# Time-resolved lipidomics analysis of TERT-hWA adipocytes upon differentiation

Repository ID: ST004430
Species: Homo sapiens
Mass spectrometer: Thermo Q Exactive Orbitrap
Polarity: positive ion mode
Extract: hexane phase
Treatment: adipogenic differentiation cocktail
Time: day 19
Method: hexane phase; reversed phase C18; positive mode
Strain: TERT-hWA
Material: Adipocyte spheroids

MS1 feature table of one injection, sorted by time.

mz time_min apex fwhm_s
467.317 8.17 1.9e5 19
686.183 8.17 1.5e5 13
393.339 8.17 1.1e5 27
252.997 8.17 2.8e4 67
432.281 8.17 2.7e4 97
330.264 8.17 2.6e4 73
699.797 8.17 2.6e4 35
475.379 8.21 1.8e5 32
654.248 8.21 8.8e4 19
445.335 8.21 5.3e4 16
483.292 8.21 4.3e4 13
352.103 8.21 2.6e4 40
371.102 8.21 2.6e4 19
265.180 8.21 2.4e4 37
350.218 8.21 2.2e4 40
497.361 8.26 1.7e5 35
513.337 8.30 4.4e4 30
569.364 8.35 7.4e4 19
283.973 8.35 2.5e4 60
336.238 8.35 2.2e4 19
576.467 8.39 1.6e5 19
569.386 8.39 1.2e5 19
585.357 8.39 3.6e4 13
701.432 8.39 3.4e4 11
596.759 8.39 2.7e4 43
320.207 8.39 2.7e4 16
259.123 8.39 2.5e4 52
431.239 8.39 2.2e4 49
268.199 8.39 2.0e4 35
724.508 8.44 9.9e4 19
564.430 8.44 6.5e4 16
468.815 8.44 6.3e4 589
679.450 8.44 4.8e4 16
696.476 8.44 4.5e4 11
592.461 8.44 4.3e4 16
311.147 8.48 2.3e4 13
563.371 8.48 2.1e4 14
548.526 8.53 6.7e4 19
363.311 8.53 2.2e4 22
508.858 8.57 2.5e4 33
319.285 8.57 2.2e4 38
394.405 8.62 9.0e4 11
404.410 8.62 4.7e4 16
392.796 8.62 2.7e4 57
1194.820 8.67 2.3e5 14
608.469 8.67 2.0e5 11
506.401 8.67 1.4e5 11
534.453 8.67 4.1e4 30
492.885 8.67 2.7e4 108
398.890 8.67 2.6e4 33
365.346 8.67 2.5e4 22
481.474 8.76 5.8e4 22
526.532 8.76 3.2e4 16
284.870 8.76 2.6e4 35
810.750 8.76 2.3e4 25
260.150 8.76 2.0e4 16
422.342 8.80 2.0e5 11
383.331 8.80 3.4e4 19
362.217 8.80 2.5e4 24
511.377 8.85 4.6e4 35
489.395 8.85 3.7e4 30
698.793 8.85 2.6e4 25
385.874 8.85 2.1e4 27
499.290 8.89 5.7e4 13
565.819 8.89 2.4e4 94
300.181 8.89 2.1e4 19
267.232 8.89 2.1e4 73
640.834 8.94 2.4e4 73
567.892 8.94 2.4e4 24
326.269 8.94 2.1e4 24
255.059 9.03 2.4e5 288
699.798 9.03 2.6e4 51
544.894 9.03 2.4e4 94
329.158 9.03 2.0e4 11
924.271 9.07 1.8e5 11
691.486 9.07 3.5e4 11
429.844 9.07 3.4e4 175
306.852 9.07 2.5e4 21
507.860 9.07 2.4e4 49
361.856 9.07 2.4e4 73
283.190 9.07 2.4e4 32
652.450 9.12 2.4e5 11
607.392 9.12 1.1e5 11
624.419 9.12 1.1e5 11
629.373 9.12 8.6e4 16
294.228 9.12 2.3e4 57
266.139 9.12 2.2e4 41
582.863 9.16 2.3e4 73
708.819 9.16 2.1e4 32
631.497 9.21 1.2e5 11
586.441 9.21 1.1e5 13
504.500 9.21 7.5e4 21
533.419 9.21 6.8e4 13
713.457 9.21 3.5e4 24
554.479 9.25 2.0e5 11
575.409 9.25 9.6e4 11
572.489 9.30 9.5e4 19
760.202 9.30 9.5e4 13
503.411 9.30 3.4e4 35
294.264 9.30 3.0e4 127
767.784 9.30 2.2e4 43
293.210 9.30 2.1e4 46
544.458 9.34 1.9e5 19
549.414 9.34 1.6e5 16
710.492 9.34 1.6e5 8
592.458 9.34 1.5e5 13
715.447 9.34 1.2e5 11
588.406 9.34 7.3e4 11
609.335 9.34 6.8e4 11
593.361 9.34 5.2e4 11
565.388 9.34 4.8e4 16
286.274 9.34 3.1e4 180
640.588 9.39 4.6e4 24
525.393 9.39 3.9e4 35
319.285 9.39 3.0e4 54
313.235 9.39 2.7e4 108
393.288 9.39 2.5e4 54
425.215 9.43 6.3e4 304
548.469 9.43 3.8e4 40
265.143 9.43 2.4e4 46
398.889 9.47 2.2e4 30
253.142 9.52 3.1e4 153
262.253 9.57 2.2e4 11
293.173 9.61 3.8e4 280
421.889 9.61 2.5e4 153
432.239 9.61 2.2e4 29
399.179 9.65 3.4e4 159
777.813 9.65 3.2e4 100
288.254 9.65 2.9e4 19
283.190 9.65 2.7e4 29
485.359 9.65 2.4e4 27
356.353 9.65 2.2e4 37
350.988 9.70 3.8e4 172
267.121 9.70 3.3e4 143
322.296 9.70 2.5e4 38
517.426 9.74 1.4e5 40
271.227 9.74 2.8e4 94
304.212 9.74 2.5e4 64
563.487 9.79 5.0e4 38
555.382 9.79 4.8e4 35
391.108 9.79 3.1e4 129
266.139 9.79 2.5e4 27
267.232 9.79 2.1e4 24
278.269 9.83 2.7e4 129
260.194 9.83 2.6e4 35
362.217 9.83 2.5e4 51
400.234 9.83 2.5e4 40
539.408 9.88 1.6e5 37
352.248 9.88 3.5e4 138
337.235 9.88 3.3e4 159
352.103 9.88 3.2e4 113
257.100 9.88 3.1e4 169
316.249 9.88 2.9e4 172
294.228 9.88 2.5e4 19
282.192 9.88 2.4e4 27
260.150 9.88 2.1e4 27
562.484 9.92 1.3e5 37
460.473 9.92 6.2e4 19
601.444 9.92 5.2e4 16
439.872 9.92 3.3e4 146
624.521 9.92 2.9e4 13
284.222 9.92 2.8e4 83
688.522 9.92 2.2e4 24
692.481 9.97 1.1e5 13
647.423 9.97 6.4e4 24
596.490 9.97 5.3e4 19
428.199 9.97 4.2e4 282
664.451 9.97 4.1e4 11
359.859 9.97 4.0e4 345
762.821 9.97 3.4e4 135
285.131 9.97 3.2e4 132
472.437 9.97 2.5e4 19
259.123 9.97 2.4e4 59
514.309 10.01 1.4e5 11
998.290 10.01 1.3e5 11
370.129 10.01 3.7e4 274
808.753 10.01 2.5e4 127
507.860 10.01 2.5e4 54
304.176 10.01 2.4e4 13
542.515 10.06 3.4e4 35
305.252 10.10 3.4e4 229
385.235 10.10 3.3e4 183
703.547 10.10 2.9e4 22
303.290 10.10 2.8e4 188
450.322 10.10 2.6e4 13
964.785 10.10 2.4e4 32
271.033 10.15 7.4e4 188
519.439 10.15 6.3e4 43
283.151 10.15 3.2e4 148
283.973 10.15 2.7e4 64
431.238 10.15 2.6e4 24
640.834 10.15 2.6e4 56
554.563 10.19 2.4e5 19
531.487 10.19 2.2e5 19
351.100 10.19 1.4e5 290
267.158 10.19 4.1e4 282
400.903 10.19 3.3e4 151
256.851 10.19 3.1e4 148
422.291 10.19 3.1e4 199
265.143 10.19 2.6e4 19
571.379 10.24 1.2e5 14
261.110 10.24 5.3e4 274
569.399 10.28 6.3e4 35
698.792 10.28 2.4e4 30
658.519 10.33 1.3e5 13
736.609 10.33 5.6e4 16
271.116 10.33 4.6e4 282
269.136 10.33 3.9e4 255
514.484 10.33 3.4e4 40
466.877 10.33 2.5e4 43
383.205 10.37 2.3e5 269
576.500 10.37 2.2e5 35
497.398 10.37 1.1e5 13
492.443 10.37 9.6e4 13
518.458 10.37 8.0e4 19
348.990 10.37 4.3e4 180
299.147 10.37 4.0e4 280
380.280 10.37 3.6e4 274
349.060 10.37 3.4e4 161
381.341 10.37 3.1e4 161
366.264 10.37 2.8e4 75
845.800 10.37 2.4e4 22
330.264 10.37 2.4e4 56
360.851 10.37 2.0e4 13
490.427 10.42 1.0e5 19
651.867 10.42 4.8e4 252
251.128 10.42 4.1e4 301
702.537 10.42 4.0e4 210
563.822 10.42 4.0e4 312
672.778 10.42 4.0e4 285
556.530 10.42 3.9e4 13
414.313 10.42 3.8e4 148
429.261 10.42 3.8e4 191
562.541 10.42 3.8e4 21
560.423 10.42 3.3e4 64
335.175 10.42 3.1e4 64
329.230 10.42 3.0e4 62
284.993 10.42 2.7e4 24
361.856 10.42 2.6e4 40
336.129 10.46 6.2e4 205
319.224 10.46 3.6e4 138
443.335 10.46 2.8e4 54
408.919 10.50 4.4e4 361
896.798 10.50 4.1e4 188
285.243 10.50 3.6e4 169
311.257 10.55 1.1e5 16
780.635 10.55 5.3e4 21
528.499 10.55 4.9e4 64
368.872 10.55 3.9e4 494
548.505 10.55 3.4e4 30
563.467 10.59 1.1e5 13
286.202 10.59 3.6e4 274
497.831 10.59 3.2e4 189
819.530 10.64 2.4e5 21
796.563 10.64 2.1e5 16
784.525 10.64 2.0e5 13
721.508 10.64 1.5e5 19
796.526 10.64 1.4e5 13
706.494 10.64 1.2e5 8
707.493 10.64 1.1e5 8
889.396 10.64 6.4e4 11
470.812 10.64 6.2e4 592
974.809 10.64 6.2e4 27
310.913 10.64 6.0e4 320
270.978 10.64 5.8e4 188
258.170 10.64 4.9e4 392
324.237 10.64 4.8e4 479
964.785 10.64 4.4e4 80
253.216 10.64 4.4e4 118
436.858 10.64 3.2e4 226
708.459 10.68 2.1e5 16
821.410 10.68 2.1e5 11
663.378 10.68 1.7e5 13
743.391 10.68 1.3e5 13
777.568 10.68 1.1e5 16
708.428 10.68 9.6e4 16
749.538 10.68 7.6e4 13
580.494 10.68 7.5e4 19
963.587 10.68 7.1e4 16
835.523 10.68 6.8e4 19
332.331 10.68 6.5e4 81
572.488 10.68 5.3e4 16
468.891 10.68 4.4e4 161
259.206 10.68 4.2e4 258
299.258 10.68 4.1e4 242
283.175 10.68 3.4e4 258
368.265 10.68 3.3e4 218
1075.712 10.73 1.7e5 21
545.457 10.73 4.8e4 40
432.281 10.73 4.0e4 97
631.810 10.73 3.9e4 365
280.175 10.73 3.9e4 258
268.199 10.73 3.2e4 86
672.778 10.77 4.3e4 100
334.837 10.77 4.3e4 177
480.354 10.77 4.2e4 116
265.180 10.77 4.1e4 83
303.289 10.77 3.9e4 67
608.526 10.82 1.1e5 27
670.150 10.82 6.4e4 14
495.834 10.82 5.1e4 508
553.423 10.82 3.8e4 11
342.300 10.82 3.8e4 100
271.227 10.82 3.3e4 89
429.843 10.82 3.2e4 11
284.222 10.82 3.1e4 16
629.456 10.91 8.8e4 14
533.455 10.91 5.9e4 25
626.216 10.91 4.7e4 86
448.291 10.91 4.5e4 161
283.973 10.91 3.4e4 64
322.295 10.91 3.3e4 22
591.402 10.91 3.1e4 48
385.235 10.95 3.5e4 89
742.761 10.95 3.4e4 89
274.165 10.95 3.1e4 46
422.385 10.95 3.0e4 81
563.370 10.95 2.7e4 40
613.481 11.00 5.8e4 22
373.070 11.00 3.1e4 16
392.374 11.00 3.1e4 37
329.158 11.00 2.7e4 37
550.218 11.04 2.1e5 13
375.067 11.04 2.7e4 13
532.440 11.09 1.9e5 13
560.472 11.09 1.3e5 16
553.370 11.09 8.3e4 11
518.515 11.09 6.1e4 19
572.489 11.09 4.4e4 21
576.557 11.09 4.0e4 16
444.288 11.09 3.5e4 51
260.194 11.09 3.3e4 48
808.752 11.09 3.0e4 21
301.162 11.09 2.8e4 40
626.536 11.13 1.9e5 29
619.435 11.13 1.3e5 29
513.371 11.13 5.0e4 70
318.228 11.13 3.0e4 37
280.097 11.13 3.0e4 27
416.813 11.13 2.8e4 35
585.449 11.18 6.2e4 40
560.423 11.18 3.2e4 19
601.475 11.18 3.2e4 29
407.285 11.18 2.8e4 24
255.059 11.27 2.4e5 129
362.759 11.27 3.7e4 11
541.451 11.27 3.1e4 105
280.838 11.27 3.1e4 97
265.142 11.27 2.6e4 27
741.565 11.31 9.1e4 19
736.610 11.31 7.8e4 21
271.033 11.31 7.6e4 121
372.066 11.36 2.0e5 440
710.593 11.36 6.9e4 21
620.438 11.36 4.6e4 27
764.638 11.36 4.6e4 16
330.301 11.36 3.3e4 94
715.549 11.40 6.8e4 27
738.625 11.40 5.3e4 21
402.358 11.40 4.2e4 174
432.281 11.40 2.9e4 13
643.492 11.45 5.8e4 27
304.895 11.45 3.2e4 21
565.819 11.45 3.1e4 35
633.807 11.45 2.3e4 13
406.330 11.49 3.1e4 45
312.230 11.49 2.7e4 19
365.346 11.49 2.6e4 24
650.536 11.53 1.5e5 13
655.492 11.53 1.2e5 11
793.509 11.53 4.5e4 11
910.238 11.53 3.2e4 11
480.158 11.53 3.0e4 38
327.142 11.53 2.7e4 29
269.074 11.62 5.8e4 121
567.892 11.62 3.4e4 75
346.223 11.62 3.3e4 64
294.192 11.62 3.1e4 75
563.822 11.67 4.8e4 193
497.831 11.67 3.2e4 24
278.269 11.67 2.9e4 43
610.625 11.71 1.9e5 16
1096.047 11.71 1.5e5 11
596.610 11.71 1.1e5 19
787.841 11.71 3.2e4 40
624.641 11.76 2.3e5 19
674.775 11.76 4.2e4 505
313.162 11.76 4.1e4 306
630.806 11.76 2.6e4 19
325.221 11.80 1.5e5 445
675.518 11.80 7.0e4 11
670.562 11.80 6.3e4 11
378.358 11.80 5.2e4 196
332.840 11.80 4.8e4 517
284.186 11.80 3.7e4 118
544.893 11.80 3.1e4 32
632.504 11.85 2.0e5 11
653.434 11.85 1.1e5 11
660.535 11.85 1.1e5 11
712.235 11.85 7.7e4 11
